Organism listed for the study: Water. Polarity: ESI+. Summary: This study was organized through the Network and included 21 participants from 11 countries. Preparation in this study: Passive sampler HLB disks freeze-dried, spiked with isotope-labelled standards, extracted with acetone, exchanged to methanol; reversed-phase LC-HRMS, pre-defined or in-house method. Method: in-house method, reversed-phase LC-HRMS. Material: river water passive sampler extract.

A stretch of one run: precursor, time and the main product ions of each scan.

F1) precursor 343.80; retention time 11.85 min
71.0850 1
75.0258 100
76.0260 4
77.0205 2
77.0230 2
77.0255 1
117.0718 20
118.0322 1
118.0721 2
118.0751 2
118.0782 1
230.2083 4
230.2168 3
242.2304 9
243.2281 2
243.2369 2
286.2184 57
287.2239 19
288.2168 4
288.2264 3
328.2614 3
328.2691 4

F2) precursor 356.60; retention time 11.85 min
75.0197 15
75.0258 100
81.0695 8
117.0718 34
118.0307 24
182.1898 42
183.1716 18
183.1907 8
200.2003 12
226.1791 15
256.2085 83
257.2096 15
258.2082 8
274.2173 26
284.2007 19
286.2184 21
300.2067 8
342.2353 8
342.2587 7
352.2758 10
352.2969 10
353.2931 8

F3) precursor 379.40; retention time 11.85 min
75.0258 100
76.0260 9
95.0836 9
117.0718 42
118.0307 31
133.1026 9
149.0179 15
256.2062 70
257.2051 11
257.2164 14
274.2196 24
286.2207 51
286.2422 9
287.2143 14
287.2263 16
300.1896 16
300.2018 12
318.2093 12
328.2589 24
368.2634 57
369.2494 17
369.2602 24

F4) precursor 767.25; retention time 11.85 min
117.0718 10
285.0455 3
286.2207 10
328.2435 4
328.2665 100
329.2717 17
330.2604 3
330.2758 4
336.0531 4
338.0470 8
340.0443 6
346.2787 15
347.2768 4
352.2837 4
368.2553 10
368.2661 8
391.0558 3
393.0443 3
444.0543 3
446.0539 4
499.0511 3
501.0445 3

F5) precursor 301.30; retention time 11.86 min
71.0837 2
74.0405 3
75.0244 98
76.0259 6
77.0191 5
81.0681 2
85.0971 2
88.0566 7
117.0716 5
118.0258 3
242.2342 13
243.2275 3
256.2079 3
258.1827 3
258.1918 4
258.2008 2
286.2177 100
286.2392 9
287.2209 25
287.2400 5
288.2185 8
289.2204 2

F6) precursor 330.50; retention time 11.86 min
75.0244 100
76.0259 9
77.0229 3
117.0716 16
118.0733 2
242.2276 6
243.2253 1
243.2297 2
243.2341 2
286.2177 22
287.2232 8
288.2162 1
288.2209 2
328.2658 6

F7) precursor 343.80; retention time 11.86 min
75.0244 100
76.0259 5
76.0283 3
77.0216 2
77.0241 2
117.0716 20
230.2099 5
230.2206 2
242.2298 11
243.2319 2
243.2363 2
286.2177 71
287.2113 17
287.2184 46
287.2232 62
288.2137 4
288.2185 4
288.2281 3
328.2607 3
328.2658 3
328.2760 2
328.2786 2

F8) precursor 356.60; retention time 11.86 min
71.0837 9
74.0405 9
75.0256 100
77.0216 9
117.0716 30
118.0320 30
182.1874 46
183.1673 10
183.1769 17
200.1939 10
226.1765 12
256.2101 81
257.2113 19
274.2166 27
284.2096 15
286.2201 45
300.2012 15
328.2683 9
342.2449 12
352.2723 10
352.2856 14

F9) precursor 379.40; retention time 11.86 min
75.0256 100
117.0731 37
118.0304 31
149.0227 18
256.2124 67
257.2136 11
274.2190 28
286.2201 62
287.2089 19
287.2184 20
300.2012 14
318.2136 13
328.2658 40
368.2572 76
369.2512 23

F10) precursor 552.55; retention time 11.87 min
75.0244 35
117.0731 44
133.0876 16
133.0990 13
145.1006 12
161.1297 15
175.1440 11
195.0583 12
236.1502 16
286.2177 100
287.2209 27
328.2556 26
328.2658 36
329.2709 16
346.2726 51
347.2760 13
368.2491 16
397.2239 12
399.1548 13
438.1787 12
520.3496 22
520.3753 18

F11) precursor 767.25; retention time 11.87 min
117.0731 18
285.0449 13
286.2153 16
328.2632 100
329.2658 30
330.2596 9
336.0446 17
338.0540 30
340.0487 22
342.0388 9
346.2752 20
352.2750 12
352.2882 14
368.2572 28
391.0410 13
391.0577 11
393.0463 11
393.0630 10
444.0533 13
444.0681 9
446.0440 14
448.0541 11

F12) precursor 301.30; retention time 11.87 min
71.0836 5
74.0417 3
75.0244 67
76.0209 3
76.0271 6
77.0203 5
88.0552 3
117.0731 5
214.1971 3
242.2254 14
243.2362 4
256.2146 3
258.1781 3
258.1917 4
286.1985 4
286.2200 100
286.2439 5
287.1992 3
287.2207 28
288.2089 7
288.2280 7
289.2179 3

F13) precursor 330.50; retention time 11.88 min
75.0244 100
76.0246 11
77.0216 5
88.0552 1
117.0715 19
118.0718 3
118.0764 2
242.2298 8
243.2318 1
286.2176 26
287.2207 8
288.2160 2
288.2232 2
328.2657 6

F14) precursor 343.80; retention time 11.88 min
71.0825 2
71.0848 2
75.0244 100
76.0246 5
77.0228 3
88.0565 1
117.0715 21
118.0748 2
230.2077 4
230.2120 3
230.2184 2
242.2276 10
243.2296 1
243.2340 2
243.2384 2
286.2176 57
287.2231 18
288.2137 4
288.2208 3
288.2256 3
288.2304 2
328.2682 3

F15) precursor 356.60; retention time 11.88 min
74.0404 9
75.0244 100
117.0639 12
117.0715 32
118.0289 39
182.1912 49
183.1692 10
183.1749 19
200.1978 14
226.1849 17
242.2254 9
256.2055 79
257.2158 19
274.2235 22
284.1976 12
286.2248 40
300.1986 12
342.2318 9
342.2526 10
352.2775 12

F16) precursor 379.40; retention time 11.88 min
75.0244 100
95.0820 12
117.0700 49
117.0807 11
118.0304 33
149.0226 16
182.1855 15
256.2101 76
257.2112 21
274.2259 31
275.2172 12
286.2176 61
287.2231 21
300.2010 21
318.2060 13
328.2529 13
328.2606 41
342.2474 12
368.2597 68
369.2511 15
369.2646 19

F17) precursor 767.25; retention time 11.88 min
75.0256 5
117.0731 16
285.0424 5
286.2176 14
328.2657 100
329.2733 24
330.2595 6
330.2723 6
336.0548 9
338.0513 14
340.0408 12
340.0512 11
342.0361 5
346.2751 23
347.2759 6
368.2597 17
391.0548 9
393.0405 6
444.0620 7
446.0558 10
448.0539 6
499.0561 5

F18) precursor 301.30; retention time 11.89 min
71.0802 2
71.0862 2
74.0394 3
75.0257 84
76.0211 5
76.0285 8
77.0217 4
88.0567 4
89.0535 2
117.0733 5
118.0276 2
133.1041 2
214.1995 2
242.2346 14
243.2367 4
256.2106 3
258.1831 6
259.1972 2
286.2206 100
287.2237 24
288.2166 6
288.2262 6

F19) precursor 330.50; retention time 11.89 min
75.0245 100
76.0248 9
77.0205 4
77.0230 4
88.0567 1
117.0702 17
118.0735 2
119.0673 1
242.2302 8
242.2368 4
243.2301 1
286.2182 24
287.2189 18
288.2118 2
288.2214 2
288.2262 1
328.2638 6

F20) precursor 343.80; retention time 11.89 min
71.0838 1
75.0245 100
76.0248 4
77.0205 3
117.0718 25
118.0689 2
118.0720 2
118.0751 2
118.0781 2
230.2081 5
230.2124 5
230.2188 2
242.2280 11
242.2324 11
243.2301 2
243.2345 2
286.2182 75
286.2397 2
287.2213 21
288.2190 4
288.2238 4
328.2663 3

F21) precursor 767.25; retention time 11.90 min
117.0718 14
286.2230 11
328.2433 5
328.2689 100
328.2919 4
329.2715 22
330.2653 6
336.0632 6
338.0546 11
340.0493 8
342.0498 4
346.2784 17
347.2792 4
352.2914 4
368.2605 11
391.0556 5
393.0609 5
444.0362 4
444.0629 5
446.0447 4
446.0626 4
448.0578 5

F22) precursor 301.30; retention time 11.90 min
71.0862 4
74.0418 3
75.0257 89
76.0248 10
77.0230 3
85.1012 2
88.0580 5
117.0718 6
118.0322 3
242.1995 2
242.2281 13
242.2500 2
243.2345 4
256.2106 3
258.1899 6
259.1859 2
286.2206 100
286.2468 3
287.2213 32
287.2452 6
288.2094 5
288.2214 6

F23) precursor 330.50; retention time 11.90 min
75.0245 100
76.0248 9
77.0230 3
117.0718 16
118.0705 2
118.0735 2
242.2281 6
243.2301 1
286.2182 22
287.2213 15
287.2261 11
288.2142 1
288.2190 1
288.2238 1
328.2638 6

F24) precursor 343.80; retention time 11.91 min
71.0862 2
74.0394 1
75.0245 100
76.0248 5
77.0230 2
85.1012 1
88.0541 2
117.0718 23
118.0720 2
119.0657 2
135.0838 1
230.2103 5
231.2130 1
242.2303 13
243.2323 3
286.2182 89
287.2213 22
288.1975 1
288.2190 7
289.2304 1
328.2638 4
329.2664 1

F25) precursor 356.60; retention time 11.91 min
74.0418 12
74.0467 9
75.0196 22
75.0257 100
76.0285 10
95.0850 9
117.0687 24
117.0748 26
118.0306 41
118.0414 9
182.1878 60
183.1734 19
183.1982 9
226.1768 9
256.2128 85
256.2286 11
257.2118 21
274.2218 31
284.2053 12
286.2158 19
342.2481 10
352.2914 10

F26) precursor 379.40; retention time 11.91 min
75.0245 100
75.0294 30
76.0235 18
95.0836 16
117.0718 45
118.0322 31
149.0195 21
256.2083 86
257.2118 16
274.2171 32
286.2230 69
287.2261 24
300.1895 19
300.2066 13
318.2016 19
328.2638 38
368.2551 79
369.2464 23
369.2681 21

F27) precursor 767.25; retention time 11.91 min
75.0233 5
117.0702 19
285.0501 6
286.2182 11
287.0421 4
328.2638 100
329.2715 23
330.2627 6
336.0451 5
336.0580 5
338.0520 10
340.0519 6
346.2706 21
347.2845 5
352.2809 6
352.2914 5
368.2659 13
369.2600 4
391.0528 6
393.0497 5
444.0570 5
446.0507 5

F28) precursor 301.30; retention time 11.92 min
71.0850 4
74.0406 4
75.0245 100
76.0235 7
77.0230 4
88.0540 5
117.0732 7
118.0291 3
214.1974 2
242.2104 3
242.2258 16
242.2477 2
243.2279 3
244.2342 2
256.2037 3
258.1853 5
259.1858 2
286.2181 89
287.1997 2
287.2236 23
288.2022 3
288.2213 7

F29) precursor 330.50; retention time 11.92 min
75.0245 100
76.0260 10
77.0217 4
117.0717 16
118.0735 2
242.2302 6
243.2345 1
286.2181 22
287.2213 7
288.2166 1
288.2213 2
328.2637 5
328.2688 5

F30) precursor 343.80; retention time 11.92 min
71.0826 2
75.0245 100
76.0247 5
77.0230 3
88.0580 2
117.0717 19
118.0275 1
118.0704 2
230.2102 5
242.2280 10
243.2323 2
286.2181 65
287.1997 1
287.2236 20
288.2022 1
288.2189 5
328.2688 4
329.2662 1

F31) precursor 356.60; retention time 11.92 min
74.0442 10
75.0245 100
77.0217 7
81.0657 7
117.0656 14
117.0732 33
118.0306 31
182.1858 47
183.1752 12
200.2001 7
226.1810 9
256.2105 59
257.2026 13
257.2139 15
274.2240 25
275.2176 9
284.2005 9
286.2109 17
286.2205 24
300.1991 15
342.2350 7
352.2913 12

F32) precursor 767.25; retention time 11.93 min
117.0717 17
285.0453 5
286.2205 11
328.2433 5
328.2662 100
329.2662 24
330.2729 7
336.0554 6
338.0467 14
340.0440 10
346.2784 23
347.2791 7
352.2834 6
368.2604 16
391.0471 8
393.0468 6
444.0450 7
444.0628 9
446.0505 10
448.0457 6
499.0506 7

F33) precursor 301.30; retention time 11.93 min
71.0850 3
75.0258 69
76.0260 3
76.0297 3
88.0568 3
117.0703 3
117.0749 5
242.2194 5
242.2282 13
242.2326 15
243.2281 4
243.2347 3
258.1833 3
258.1878 4
258.1924 3
286.2208 100
286.2446 3
287.2239 25
287.2406 7
288.2048 4
288.2120 6
288.2264 6

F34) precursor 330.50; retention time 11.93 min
75.0246 100
76.0260 10
77.0218 5
88.0568 1
117.0718 18
118.0736 2
242.2304 8
243.2303 2
243.2347 2
286.2184 25
287.2215 9
288.2192 2
328.2640 6

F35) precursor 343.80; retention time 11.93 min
71.0838 1
74.0419 1
75.0246 100
76.0273 4
77.0218 3
88.0568 2
117.0718 27
118.0307 2
118.0705 3
119.0658 1
135.0822 1
230.2104 4
242.2326 10
243.2303 3
286.2184 77
287.2215 21
288.2192 5
288.2288 5
328.2640 5
329.2665 1

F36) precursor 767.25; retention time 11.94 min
117.0734 16
286.2208 14
287.2167 4
328.2691 100
329.2691 21
330.2706 6
336.0531 6
338.0496 12
340.0521 10
342.0422 4
346.2734 22
347.2715 5
368.2580 11
391.0391 4
391.0531 5
393.0555 5
444.0573 5
446.0599 7
448.0402 4
448.0551 5
497.0522 5
499.0479 4

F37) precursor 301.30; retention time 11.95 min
71.0836 3
74.0380 2
74.0429 2
75.0256 83
76.0234 6
77.0203 3
88.0578 3
117.0715 4
118.0319 4
177.1263 2
214.1950 2
242.2275 19
243.2296 3
244.2338 2
256.2055 3
258.1871 6
259.2012 2
286.2176 100
286.2390 12
287.2231 25
288.2184 8
289.2250 2

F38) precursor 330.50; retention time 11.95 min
75.0244 100
76.0258 9
77.0228 5
88.0565 1
117.0715 18
118.0733 3
242.2253 6
242.2319 7
243.2318 1
243.2362 1
286.2176 25
287.2183 8
288.2184 2
288.2256 1
328.2631 6

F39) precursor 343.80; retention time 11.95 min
71.0848 2
75.0256 100
76.0246 5
76.0271 5
77.0228 3
88.0565 2
117.0730 21
118.0319 2
118.0717 2
118.0748 2
230.2055 4
230.2119 4
242.2275 9
242.2341 10
243.2252 1
243.2362 2
286.2176 73
287.2207 19
288.2160 4
288.2208 5
328.2682 5
328.2758 2

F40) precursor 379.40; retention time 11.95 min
75.0244 100
117.0715 45
118.0304 29
118.0380 15
149.0261 19
182.1912 12
256.2100 83
257.2021 15
257.2134 15
274.2212 35
275.2195 12
286.2224 72
287.2231 21
300.2010 15
318.2084 13
328.2529 16
328.2708 33
328.2835 12
352.2880 12
368.2624 81
369.2538 31
369.2673 31

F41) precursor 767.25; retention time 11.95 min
117.0715 17
283.0455 5
285.0471 7
286.2176 12
328.2682 100
329.2708 21
329.2912 4
330.2723 7
336.0496 9
338.0487 19
340.0459 13
346.2777 18
347.2811 7
352.2827 4
368.2570 9
391.0520 8
393.0517 6
395.0480 4
444.0531 7
446.0557 7
448.0509 7
501.0558 4

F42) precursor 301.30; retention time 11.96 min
71.0825 3
74.0404 3
74.0453 3
75.0244 74
76.0258 7
77.0203 4
88.0552 4
95.0848 4
117.0730 5
118.0288 3
149.0226 2
214.1950 2
242.2319 17
243.2252 4
256.2032 2
258.1826 5
258.1962 5
286.1818 2
286.2176 100
287.2207 23
288.2040 4
288.2136 8

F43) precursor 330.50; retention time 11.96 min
75.0244 100
76.0258 10
77.0216 4
117.0715 16
118.0733 2
242.2275 7
243.2252 1
286.2176 22
287.2207 7
288.2160 2
288.2304 1
328.2657 6

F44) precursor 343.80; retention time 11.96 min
71.0848 2
74.0404 1
75.0244 100
76.0246 4
77.0216 2
88.0552 1
117.0730 20
118.0304 2
118.0702 2
230.2098 4
242.2297 9
243.2318 2
286.2176 67
287.2207 18
288.2184 4
328.2708 3

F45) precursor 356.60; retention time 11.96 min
74.0404 6
75.0268 100
109.1019 8
117.0700 35
118.0304 32
118.0718 7
182.1874 51
182.2026 10
183.1711 22
183.1902 7
200.1978 11
200.2057 8
226.1785 13
256.2078 57
257.1999 10
257.2089 20
274.2165 26
284.2023 7
286.2152 17
300.1986 11
342.2395 10
352.2801 10

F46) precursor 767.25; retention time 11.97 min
75.0268 6
117.0715 18
285.0519 4
286.2152 12
328.2657 100
329.2708 20
330.2672 5
336.0522 6
338.0461 10
340.0407 8
346.2803 18
347.2758 5
352.2774 5
352.2880 4
368.2597 11
391.0576 5
393.0545 5
444.0620 5
446.0468 6
448.0479 5
499.0591 5

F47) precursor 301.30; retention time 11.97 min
71.0837 2
73.0306 2
74.0418 2
75.0269 72
76.0247 4
76.0296 4
77.0205 3
88.0580 4
117.0702 7
118.0275 2
242.2301 20
243.2278 4
243.2410 4
256.2059 4
258.1807 3
258.1898 5
286.2204 100
286.2419 7
287.2211 25
287.2426 3
288.2141 5
288.2260 6

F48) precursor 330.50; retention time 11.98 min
75.0245 100
76.0259 10
77.0229 4
117.0717 16
118.0719 2
119.0703 1
242.2301 7
286.2180 22
287.2211 7
288.2188 2
328.2661 6

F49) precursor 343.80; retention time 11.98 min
71.0826 2
74.0418 1
75.0245 100
76.0235 4
77.0217 3
85.0985 1
88.0593 1
93.0357 1
117.0732 24
118.0336 1
118.0735 3
119.0687 1
230.2123 4
242.2279 10
243.2344 2
286.2180 76
287.2211 23
288.2260 5
328.2636 4
329.2738 1

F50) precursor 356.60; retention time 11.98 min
74.0418 13
75.0257 100
75.0306 23
76.0235 13
95.0835 10
117.0717 33
118.0305 33
182.1914 47
183.1733 18
183.1885 10
226.1809 9
256.2127 76
257.2071 14
274.2122 18
284.2028 9
286.2133 23
286.2228 25
300.1966 10
342.2348 9
352.2806 10

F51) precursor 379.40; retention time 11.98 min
75.0245 100
76.0235 10
117.0717 42
118.0275 34
118.0382 11
149.0194 12
182.1838 13
230.2016 10
256.1901 12
256.2127 83
257.2116 22
274.2216 25
286.2180 81
287.2188 21
288.2164 12
300.2039 12
318.2064 14
328.2636 26
329.2610 13
368.2549 61
369.2516 13
369.2679 17

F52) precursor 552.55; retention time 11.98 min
75.0245 36
117.0686 35
117.0763 25
133.1008 12
135.0837 10
147.1125 11
155.1402 14
250.0236 10
286.1965 12
286.2180 100
287.2188 29
328.2610 35
329.2636 10
329.2764 11
346.2861 52
347.2764 14
368.2575 19
397.2047 10
399.1580 11
403.1442 10
438.1674 13
496.3757 11

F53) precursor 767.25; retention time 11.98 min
117.0702 11
283.0507 6
285.0428 10
286.2180 21
286.2347 6
328.2636 100
329.2712 24
330.2651 7
336.0501 13
338.0440 23
338.0544 21
340.0491 20
342.0418 7
346.2782 20
347.2764 7
352.2859 9
368.2549 24
391.0526 9
393.0522 8
444.0478 7
446.0415 8
446.0534 8

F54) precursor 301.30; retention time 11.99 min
74.0406 3
74.0418 3
75.0257 77
76.0247 5
76.0272 6
88.0567 4
117.0687 4
117.0717 4
242.2236 14
242.2280 15
242.2412 8
243.2279 3
243.2323 4
243.2389 3
258.1921 4
286.2181 100
286.2420 5
287.2189 30
288.2094 5
288.2142 5
288.2214 6
288.2262 4

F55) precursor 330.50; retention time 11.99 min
75.0245 100
76.0260 11
77.0217 4
88.0567 1
117.0717 19
118.0735 3
242.2280 6
286.2181 23
287.2213 7
288.2166 2
288.2262 1
328.2663 6

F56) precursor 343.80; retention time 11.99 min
71.0850 2
74.0406 2
75.0245 100
76.0260 5
77.0205 2
88.0567 3
117.0733 21
118.0306 1
118.0367 1
118.0751 2
230.2103 6
242.2302 14
243.2279 3
286.1967 1
286.2181 86
287.2213 21
288.2190 7
288.2405 1
289.2184 1
328.2663 5
329.2740 1

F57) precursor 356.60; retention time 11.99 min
74.0430 7
75.0245 100
76.0260 7
95.0849 10
117.0717 31
118.0291 34
182.1896 52
182.2010 15
183.1753 29
200.1982 12
226.1810 9
256.1925 12
256.2083 63
257.2094 26
274.2101 16
274.2217 19
275.1779 9
284.2029 10
286.2181 19
286.2277 20
300.1943 12
352.2755 9

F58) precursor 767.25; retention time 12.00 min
117.0717 19
285.0477 4
286.2205 13
328.2458 6
328.2663 100
329.2714 23
330.2627 6
330.2729 5
336.0554 7
338.0519 12
340.0414 10
342.0445 4
346.2784 18
347.2791 5
352.2755 4
352.2914 4
368.2631 12
391.0555 7
393.0580 6
444.0569 7
446.0536 6
497.0581 4

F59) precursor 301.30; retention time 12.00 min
71.0860 3
74.0404 3
75.0243 76
76.0246 7
76.0320 2
77.0055 1
77.0228 3
88.0552 4
117.0654 1
117.0730 3
118.0288 4
242.2274 18
243.2295 3
244.2271 1
256.1986 1
256.2099 2
258.1847 4
286.2198 100
286.2509 2
287.1967 2
287.2206 26
288.2183 6

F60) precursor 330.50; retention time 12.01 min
75.0243 100
76.0258 9
77.0215 4
117.0715 19
118.0732 2
242.2274 8
243.2273 1
243.2317 2
243.2361 1
286.2175 26
287.2206 18
287.2421 1
288.2159 3
288.2207 3
328.2655 6
